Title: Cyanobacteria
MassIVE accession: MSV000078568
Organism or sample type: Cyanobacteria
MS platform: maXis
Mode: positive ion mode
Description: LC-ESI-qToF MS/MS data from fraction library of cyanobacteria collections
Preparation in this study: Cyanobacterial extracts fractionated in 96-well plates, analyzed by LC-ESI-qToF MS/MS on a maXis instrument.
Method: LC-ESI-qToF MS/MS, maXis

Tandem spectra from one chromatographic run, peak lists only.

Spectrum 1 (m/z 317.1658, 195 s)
m/z abundance
120.085 894
125.094 1788
139.074 894
149.053 3547
150.058 1043
151.111 1296
157.105 880
158.152 10000
163.003 924
167.065 1311
173.094 1327
174.102 1385
185.061 880
217.118 2101
243.132 1267
299.161 2803
299.207 1237
300.163 1028
301.212 1342
315.151 1610
315.215 1207
317.166 3831

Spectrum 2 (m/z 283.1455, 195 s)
m/z abundance
97.028 219
105.068 312
121.029 231
134.974 211
136.870 238
141.049 377
141.958 369
148.074 334
155.064 334
169.046 323
203.102 1781
223.090 538
227.149 296
240.063 273
249.178 258
258.077 312
265.175 235
267.093 223
267.193 285
281.102 219
281.137 377
283.150 10000

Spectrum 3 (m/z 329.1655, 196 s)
m/z abundance
97.981 3638
158.113 3638
159.076 3916
162.973 4126
165.122 3707
177.067 3566
191.126 4407
213.087 3638
235.182 3916
236.013 4758
245.136 3638
247.177 4407
251.048 4895
251.123 3988
271.122 4335
290.165 3988
293.142 4126
311.148 5036
313.175 4126
314.173 7066
317.159 3707
327.154 10000

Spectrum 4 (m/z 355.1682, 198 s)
m/z abundance
157.099 1072
158.166 664
161.103 664
171.077 571
182.100 606
189.080 1107
205.115 583
215.185 618
220.185 641
223.054 618
240.088 734
251.122 1212
277.135 571
279.195 711
280.153 594
283.162 571
299.157 664
318.228 688
319.163 618
339.191 1399
344.180 652
355.170 10000

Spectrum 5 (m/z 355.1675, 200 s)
m/z abundance
120.087 288
134.958 378
145.099 607
155.094 306
172.079 367
172.121 306
173.038 294
183.074 312
189.084 475
219.121 294
227.087 457
230.176 312
276.093 318
277.136 360
313.185 300
317.057 324
317.355 354
321.174 504
321.239 330
325.136 294
353.225 336
355.172 10000

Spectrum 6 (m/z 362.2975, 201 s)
m/z abundance
93.072 797
118.035 545
135.040 1216
137.055 565
153.048 658
165.050 3694
185.091 578
205.082 1409
207.097 10000
217.114 611
219.096 3103
220.101 571
245.116 1123
261.144 2590
277.104 1089
283.153 757
301.140 638
319.152 2292
329.166 1156
331.186 677
360.216 1063
362.302 591

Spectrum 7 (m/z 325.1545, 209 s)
m/z abundance
113.067 2238
121.066 2715
135.118 2381
136.970 2381
145.062 2381
145.093 2381
147.073 2572
171.123 2477
177.115 2954
181.090 3001
190.088 2287
219.115 2858
223.158 2715
244.139 2381
245.076 10000
246.071 3621
248.107 3335
249.150 2381
258.075 2715
289.174 2572
307.187 2381
310.219 2524

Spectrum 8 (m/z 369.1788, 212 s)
m/z abundance
121.065 387
125.054 392
167.067 377
187.071 665
221.105 392
226.136 555
229.120 403
231.097 1659
241.113 555
251.118 382
265.143 560
267.135 1130
291.152 403
293.132 392
293.211 518
297.149 371
315.198 492
325.136 1005
353.184 591
354.171 387
367.236 518
369.184 10000

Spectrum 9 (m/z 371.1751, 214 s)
m/z abundance
151.034 1460
152.042 691
187.073 1490
188.079 722
205.078 870
206.089 986
225.125 970
226.130 1879
227.135 807
239.137 978
241.118 707
247.099 761
267.134 5728
268.139 722
269.142 761
284.137 916
287.127 939
293.203 1165
309.145 1056
325.140 1079
353.171 1257
369.185 10000

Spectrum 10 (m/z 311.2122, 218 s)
m/z abundance
93.070 908
107.089 828
109.096 654
118.069 1376
128.056 694
129.070 1522
133.100 828
151.110 641
153.086 748
160.119 641
171.114 1322
199.111 694
207.102 908
214.989 681
217.127 668
225.163 681
265.212 1055
275.200 1108
279.125 854
293.203 868
309.205 775
311.216 10000

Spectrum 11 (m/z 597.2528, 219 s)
m/z abundance
95.089 3831
161.194 3971
177.078 3831
184.015 3758
197.130 3758
247.077 4255
263.160 10000
285.143 5108
297.179 4468
309.178 3971
337.180 3901
353.220 5248
355.183 5035
357.199 8726
369.179 5035
468.230 5178
519.290 5888
525.255 3901
552.243 9790
553.245 7446
594.296 3971
595.278 5462

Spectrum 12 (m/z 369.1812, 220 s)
m/z abundance
109.097 350
189.087 297
197.091 377
207.096 1487
207.138 249
208.100 290
221.112 301
227.099 264
241.100 486
242.137 282
251.122 821
268.261 301
279.131 290
289.174 444
307.151 279
325.139 2485
333.201 651
334.200 384
353.170 335
367.207 926
367.245 659
369.187 10000

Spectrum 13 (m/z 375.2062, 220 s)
m/z abundance
150.061 866
167.066 1002
181.105 941
187.106 842
191.064 4678
200.115 1064
211.066 1300
212.062 1077
228.111 953
231.097 1312
231.137 990
235.129 866
245.111 1064
246.121 10000
247.127 1015
279.117 817
295.105 792
297.138 953
355.185 817
357.204 792
373.197 4766
375.212 3057

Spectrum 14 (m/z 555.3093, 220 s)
m/z abundance
157.097 876
179.078 714
181.049 1602
203.093 1198
211.062 10000
212.066 1106
223.174 657
229.072 4402
243.090 898
247.077 1625
279.123 4446
280.131 968
281.172 910
295.092 979
297.136 2443
298.150 806
301.173 922
310.176 737
313.179 1141
315.147 1428
316.144 1152
343.176 692

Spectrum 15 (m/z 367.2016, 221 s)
m/z abundance
91.051 672
133.100 518
147.109 511
166.092 553
173.132 847
195.097 903
205.117 923
207.097 8174
208.101 959
221.114 1770
222.116 560
233.105 539
261.104 679
267.121 840
268.125 532
279.115 1378
325.144 574
333.199 3967
334.205 756
349.194 602
365.186 1022
367.206 10000

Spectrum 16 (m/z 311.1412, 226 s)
m/z abundance
70.097 833
110.069 948
124.081 850
148.035 948
155.003 883
171.114 850
175.068 898
183.058 1226
199.063 866
210.100 915
220.988 850
228.187 883
229.111 850
235.123 1062
252.129 1259
267.139 866
273.059 948
273.177 866
275.198 2222
291.193 1259
309.199 1929
311.145 10000

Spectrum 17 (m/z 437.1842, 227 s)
m/z abundance
105.072 8131
117.068 8811
124.085 8131
151.075 8131
155.105 7629
164.078 7962
165.015 7629
185.092 8641
210.115 8641
217.087 8811
222.160 7629
233.039 7799
233.099 7629
241.083 8131
263.096 8811
273.148 8811
285.142 7962
316.303 8641
340.186 7799
377.144 8471
405.063 8131
434.279 10000

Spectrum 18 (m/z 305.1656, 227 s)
m/z abundance
65.942 601
105.069 511
117.075 530
123.114 551
130.076 511
141.067 611
163.073 1191
168.095 521
193.069 551
203.104 1081
204.110 10000
205.112 1061
206.113 571
219.132 801
229.077 771
234.161 530
236.099 1171
287.157 781
303.144 1141
303.187 811
303.230 701
305.169 2152

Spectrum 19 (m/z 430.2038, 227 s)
m/z abundance
119.084 3706
149.023 2742
193.046 2243
249.026 1869
263.118 2990
266.103 8039
267.108 3552
268.095 7198
269.049 1839
269.098 3053
281.126 5855
282.129 3053
292.111 2927
298.112 1839
309.120 10000
310.128 4705
328.153 2243
358.069 1932
370.192 2836
385.087 5515
386.101 2118
415.221 2431

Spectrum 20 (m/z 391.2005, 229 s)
m/z abundance
119.051 1144
135.075 1301
150.063 880
151.036 964
152.039 903
166.059 1085
179.066 1133
189.085 1241
191.066 10000
245.078 928
245.113 5469
246.117 1711
247.128 3108
248.134 1638
262.118 964
263.087 1927
285.109 952
285.144 1989
303.117 2253
355.189 867
389.186 1410
391.206 3604

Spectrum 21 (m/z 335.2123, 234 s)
m/z abundance
121.100 1702
137.061 1619
145.100 3528
151.108 1909
157.099 1494
161.128 1370
169.094 2864
219.109 1951
225.121 1432
235.121 1473
261.192 2117
263.178 1411
271.198 2386
281.189 1660
289.213 1453
299.199 3049
301.210 1390
315.195 1951
317.208 3279
318.217 1826
333.203 6992
335.215 10000

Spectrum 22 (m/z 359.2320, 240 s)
m/z abundance
93.068 842
107.084 863
129.070 918
133.064 1038
133.102 951
141.073 1027
147.081 1038
149.054 1082
171.113 885
173.132 918
187.111 918
189.125 875
191.103 1377
205.112 820
207.113 1159
217.156 1355
279.086 842
313.207 875
325.211 1049
339.193 1793
341.212 2132
357.201 10000

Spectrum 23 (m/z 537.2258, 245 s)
m/z abundance
145.060 988
189.071 662
253.127 685
340.169 729
341.170 988
369.001 651
383.209 4387
384.212 909
388.154 797
460.243 707
461.255 909
483.786 673
488.221 3030
489.212 7183
490.221 1538
491.227 685
503.227 1201
504.239 10000
505.242 4758
506.244 808
507.670 741
535.260 763

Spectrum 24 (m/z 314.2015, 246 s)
m/z abundance
108.055 5755
109.098 5000
121.104 5000
141.068 4528
143.082 4432
157.101 5376
167.082 4149
169.118 4528
175.102 9335
179.102 4245
192.091 4717
201.161 9056
231.213 6792
255.206 4245
259.125 4621
271.191 4528
275.000 5186
281.187 4245
295.167 4811
296.221 4432
297.180 10000
298.170 4338

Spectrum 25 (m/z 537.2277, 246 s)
m/z abundance
149.132 500
151.071 598
228.139 509
297.109 500
340.172 1293
341.163 666
382.202 598
383.209 1087
384.215 685
388.165 1420
430.131 685
459.240 764
460.259 568
474.203 724
488.219 920
489.214 8706
490.219 3691
491.219 568
503.231 1753
504.240 10000
505.244 4270
506.252 842

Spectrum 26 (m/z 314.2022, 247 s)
m/z abundance
101.003 5918
109.096 6448
134.099 6448
143.084 7628
149.096 6972
157.097 7369
159.114 6580
160.112 6839
165.091 6707
178.120 6448
189.082 6448
201.045 7496
207.122 6315
213.163 6183
235.185 6051
268.993 7237
276.206 6448
279.251 7104
282.336 6972
295.219 7104
297.180 10000
298.184 6580

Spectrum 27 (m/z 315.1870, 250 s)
m/z abundance
91.055 646
117.065 632
119.086 632
119.101 673
142.072 673
157.104 1333
165.066 687
185.126 848
195.093 700
201.161 632
221.087 781
233.181 700
253.192 673
255.171 700
263.178 1238
271.205 821
280.229 673
297.179 1212
298.182 1225
299.198 1952
313.174 3743
315.191 10000

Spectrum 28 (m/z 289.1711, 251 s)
m/z abundance
121.059 5828
129.065 9121
131.090 7693
147.117 6043
151.073 6485
155.083 5385
171.116 9563
172.124 5385
173.133 10000
181.124 6264
182.103 5385
187.073 5385
190.138 5828
201.096 5496
211.060 5385
213.123 5714
233.087 5714
273.176 8356
273.214 7256
287.157 7143
287.206 10000
287.233 5607

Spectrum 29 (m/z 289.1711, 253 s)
m/z abundance
117.069 818
133.100 713
135.077 898
162.039 555
171.080 502
173.130 739
175.115 1136
191.119 511
195.135 1109
210.152 616
211.065 951
213.050 563
214.116 748
227.140 722
229.076 872
230.962 502
233.155 563
253.159 555
273.180 1277
287.157 1488
287.197 1346
289.175 10000

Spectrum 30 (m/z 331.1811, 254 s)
m/z abundance
137.057 1353
139.115 755
149.057 1154
149.097 739
177.087 664
190.097 681
203.102 4839
204.107 1145
213.091 913
217.078 681
240.107 747
243.100 755
243.135 656
244.142 10000
245.144 1759
251.207 1337
277.133 664
315.191 1195
328.215 755
329.117 822
329.165 822
331.185 5537

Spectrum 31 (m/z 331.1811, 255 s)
m/z abundance
149.057 701
164.077 610
203.103 4299
204.105 461
207.096 547
229.076 598
244.142 10000
245.145 982
329.134 412
329.167 510
329.223 1328
331.185 1724

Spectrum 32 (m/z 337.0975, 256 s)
m/z abundance
98.973 3090
108.992 3332
154.077 3213
157.107 2970
171.119 2908
182.945 3213
187.143 3150
191.030 2908
191.182 4059
205.153 3030
207.172 3515
222.089 3030
229.159 2908
238.029 2970
247.096 2908
249.192 2970
275.135 3090
275.241 3213
319.228 3940
320.290 3030
335.177 4059
335.221 10000

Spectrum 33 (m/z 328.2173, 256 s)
m/z abundance
117.067 477
118.074 435
119.083 537
133.098 529
147.116 477
165.086 665
170.105 461
178.095 640
194.127 469
201.081 682
203.103 2822
226.087 529
229.080 887
230.076 588
244.141 4211
245.149 707
251.202 443
275.195 972
276.140 529
283.139 452
311.145 469
328.222 10000

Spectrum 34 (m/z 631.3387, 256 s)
m/z abundance
121.068 555
153.021 655
171.114 506
200.073 605
217.072 565
229.077 844
241.076 982
306.221 516
323.145 823
325.174 1121
328.223 10000
328.264 714
329.148 893
329.225 1726
331.189 1300
341.174 526
407.181 546
501.255 516
534.235 555
543.299 526
557.339 546
631.342 912

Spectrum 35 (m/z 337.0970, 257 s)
m/z abundance
97.069 4144
121.064 4768
145.102 4065
147.013 3751
152.960 4218
161.100 5079
191.143 4144
203.179 5550
205.157 6877
215.150 3908
229.956 4375
235.134 4454
245.123 4297
253.073 4297
257.188 4065
257.973 6331
277.120 3908
299.193 6642
303.234 6642
317.208 5550
335.151 4375
335.217 10000

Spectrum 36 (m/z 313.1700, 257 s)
m/z abundance
105.027 1009
125.092 800
131.087 835
133.101 782
145.103 817
149.056 2610
151.105 887
152.125 1183
159.111 765
162.138 782
175.076 765
181.156 817
211.102 939
217.160 782
227.148 800
231.101 817
279.229 1356
287.088 939
297.185 1270
311.148 835
311.204 1687
313.173 10000

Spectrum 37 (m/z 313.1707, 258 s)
m/z abundance
130.071 8967
131.081 8276
134.102 10000
141.960 8103
155.105 7584
169.118 7930
185.032 8103
187.082 7584
191.138 8103
197.138 9654
201.088 8794
220.133 8794
235.103 9140
240.196 8967
260.139 10000
269.153 7584
273.112 8967
279.101 8103
289.119 8449
297.185 8622
311.096 7757
311.191 8967

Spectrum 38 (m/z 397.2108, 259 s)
m/z abundance
123.085 3656
158.975 3581
163.141 4104
169.009 3656
179.107 4179
181.065 4402
189.192 3954
219.212 4477
231.098 7312
233.074 7011
237.204 3581
255.120 8283
279.144 10000
299.157 6118
301.207 4179
317.210 6861
328.222 4552
351.158 5818
381.217 3581
381.284 3954
394.229 3656
395.239 5746

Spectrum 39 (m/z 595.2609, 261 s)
m/z abundance
149.052 4443
169.097 4443
237.088 10000
241.074 5554
247.200 4746
287.099 4645
291.133 4443
299.196 4847
300.154 4544
305.147 4847
311.149 4645
315.066 4847
315.186 6769
328.221 9798
334.130 5756
345.107 7068
347.152 5756
359.079 5958
417.264 4746
421.160 5251
455.256 5453
577.403 4544

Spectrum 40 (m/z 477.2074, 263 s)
m/z abundance
123.079 840
142.074 963
163.115 840
164.078 876
195.029 945
233.078 840
277.170 1015
292.074 1120
313.139 858
368.215 805
375.170 858
379.200 840
406.143 1541
411.203 840
433.152 10000
434.157 2153
435.158 1103
448.173 1086
448.335 805
449.187 1260
461.927 858
475.429 840

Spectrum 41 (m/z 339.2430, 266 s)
m/z abundance
99.076 410
121.060 381
134.129 418
158.117 433
161.138 448
165.081 410
197.133 396
203.094 403
207.096 552
258.120 388
259.282 440
261.153 448
270.189 560
275.197 455
289.183 634
321.242 911
322.237 425
323.196 709
337.087 530
337.166 1254
337.232 1231
339.247 10000

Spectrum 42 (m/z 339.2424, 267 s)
m/z abundance
114.092 1845
131.082 1748
135.078 1942
136.977 1877
155.154 1942
157.084 1650
167.082 2622
174.106 2266
181.117 1877
185.126 1877
198.096 1650
207.104 2104
215.144 1812
221.271 1942
239.176 1845
279.131 1877
291.158 2072
313.213 1845
321.241 2298
323.195 2234
337.105 2234
337.231 10000

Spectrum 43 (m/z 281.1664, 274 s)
m/z abundance
125.018 432
135.120 534
138.020 439
142.157 568
143.081 527
156.176 540
159.126 453
163.145 878
188.068 432
190.133 689
191.138 10000
192.142 1359
195.104 716
209.147 466
223.164 635
240.193 831
241.178 412
246.155 534
247.166 3149
248.168 514
263.157 588
281.169 5278

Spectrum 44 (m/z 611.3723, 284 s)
m/z abundance
195.071 1248
221.087 1174
239.092 10000
257.104 5981
271.122 1615
275.127 1156
292.193 1652
305.133 1211
307.157 6387
308.160 1211
309.195 1542
323.113 1211
325.169 3706
326.162 1578
327.189 2330
328.222 1835
329.167 1652
341.206 1871
342.140 1487
343.179 1193
441.253 1174
507.301 1505

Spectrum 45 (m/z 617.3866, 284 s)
m/z abundance
60.889 690
103.984 1022
139.112 715
159.037 920
165.048 766
187.068 920
201.161 703
205.087 728
243.083 703
245.111 843
251.079 703
277.070 703
297.188 677
309.203 2517
313.172 1622
322.190 664
323.164 741
330.219 830
331.184 10000
332.189 1877
333.193 932
615.343 894

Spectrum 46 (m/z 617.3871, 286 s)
m/z abundance
123.118 646
167.074 587
173.049 1011
187.076 646
191.064 587
240.103 611
243.089 611
257.110 2045
262.062 646
276.021 623
309.201 1750
313.171 1339
317.203 564
329.140 1152
329.172 1433
331.035 635
331.183 10000
332.189 2479
333.201 905
343.143 599
361.239 564
476.242 611

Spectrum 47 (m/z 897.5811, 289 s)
m/z abundance
209.081 950
211.062 2732
229.072 2771
239.093 5767
240.093 1163
251.090 959
255.090 1774
257.107 2993
275.111 1221
307.155 10000
308.158 1395
313.172 785
325.167 4563
331.182 2239
343.174 3372
479.269 1531
507.291 1356
575.357 1047
610.385 804
611.382 7441
612.380 1483
613.387 1696

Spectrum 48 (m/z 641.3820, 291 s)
m/z abundance
227.101 1038
267.137 940
268.141 1136
269.137 940
309.179 1459
309.204 1740
310.200 1094
313.175 996
325.165 1556
328.225 1277
331.182 2539
333.201 1613
340.192 1052
355.183 7295
356.187 1655
357.202 10000
358.203 3184
359.216 3884
373.182 982
467.275 1024
479.267 1108
639.381 1122

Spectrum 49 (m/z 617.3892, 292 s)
m/z abundance
145.022 437
188.077 777
217.078 961
246.157 2164
247.160 419
309.199 941
313.171 869
329.160 493
331.184 10000
332.187 2778
333.200 4763
334.202 1145

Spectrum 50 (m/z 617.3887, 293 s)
m/z abundance
145.022 757
188.076 726
217.080 1068
246.155 2109
247.160 406
309.200 1232
313.172 1309
331.184 10000
332.188 2749
333.201 3464
334.205 714

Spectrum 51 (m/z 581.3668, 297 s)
m/z abundance
155.139 453
159.151 448
163.148 469
171.143 727
179.179 506
221.209 458
251.255 1038
269.268 611
270.275 500
275.259 2654
276.262 653
277.266 584
291.256 9707
292.260 10000
293.265 2681
309.273 1148
310.273 748
313.243 4788
314.247 1180
315.263 1338
371.374 716
579.555 1364

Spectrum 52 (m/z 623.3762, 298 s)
m/z abundance
206.219 981
207.190 8086
207.221 1006
208.193 3511
287.290 1938
288.293 2396
291.320 2180
309.339 7656
310.346 5225
313.313 3169
314.318 1273
315.335 2054
316.337 1289
333.351 10000
334.353 8677
335.359 1989
337.322 1506
337.385 1755
339.341 1082
341.360 4741
357.361 1356
359.383 1173

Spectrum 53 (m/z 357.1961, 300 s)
m/z abundance
149.090 798
190.137 572
229.170 4800
230.172 846
269.212 635
270.219 10000
271.222 1372

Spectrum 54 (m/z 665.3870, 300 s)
m/z abundance
171.074 974
207.142 644
211.116 552
225.142 637
229.129 1013
229.168 613
251.156 2009
252.158 522
291.193 874
292.204 897
309.212 1519
309.272 598
357.282 1479
358.284 537
377.312 544
379.268 10000
379.328 1058
380.272 2791
380.338 544
381.286 1035
381.323 613
398.228 560

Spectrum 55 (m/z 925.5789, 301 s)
m/z abundance
211.109 4204
223.117 3008
229.130 5698
269.166 3069
307.223 4324
308.232 2869
313.240 7671
314.246 2749
331.229 8604
331.257 8047
339.240 4919
343.258 3108
349.243 3684
353.248 3765
355.263 5996
373.253 2769
617.521 3765
639.525 10000
640.525 3267
641.536 9263
642.547 3726
922.210 8008

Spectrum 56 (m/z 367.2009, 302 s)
m/z abundance
107.054 2840
139.002 1965
143.079 2358
145.097 2227
150.140 1922
154.132 2533
163.143 2140
183.065 2009
207.096 2096
211.056 1965
245.036 2227
255.078 3363
256.091 2140
289.151 2664
291.194 2270
300.078 2270
307.111 2096
307.146 2009
319.163 2183
325.178 3407
365.166 1922
365.230 10000

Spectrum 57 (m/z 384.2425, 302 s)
m/z abundance
52.922 957
156.138 977
157.062 977
168.048 977
185.078 1738
197.044 1035
198.092 1836
207.096 6738
226.049 1250
226.109 1582
230.083 2012
267.155 1172
268.168 1270
269.183 1289
307.148 1328
309.203 10000
310.174 1133
310.209 1582
318.104 977
329.106 977
366.233 1914
377.133 957

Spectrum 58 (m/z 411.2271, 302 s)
m/z abundance
127.074 1102
163.994 1252
169.022 1037
179.073 1102
182.058 1102
183.085 1210
185.129 1123
195.155 1231
210.132 1037
211.074 1080
212.148 1058
213.097 1037
246.131 1015
247.129 3931
257.194 1015
264.132 1080
315.193 1490
333.202 5854
335.229 1965
349.169 1317
353.193 1058
411.231 10000

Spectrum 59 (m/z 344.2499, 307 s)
m/z abundance
101.851 959
105.068 3667
122.091 1670
133.064 1075
134.096 1171
135.108 1017
137.066 959
188.855 998
195.137 1056
202.088 1036
217.192 1650
227.001 1036
252.159 1056
256.173 998
258.187 2150
260.196 2495
269.208 1152
274.176 1362
302.222 998
342.213 5142
342.240 10000
344.254 3550

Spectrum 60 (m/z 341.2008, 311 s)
m/z abundance
148.011 1182
165.017 982
183.034 1002
184.110 1041
186.073 1022
201.041 982
207.036 982
213.123 1022
251.203 1322
263.220 1041
270.192 1022
277.177 1403
293.146 1141
302.226 1041
306.734 1141
307.151 1082
323.193 10000
324.201 2504
325.215 2203
326.227 1041
339.190 5988
339.249 2102
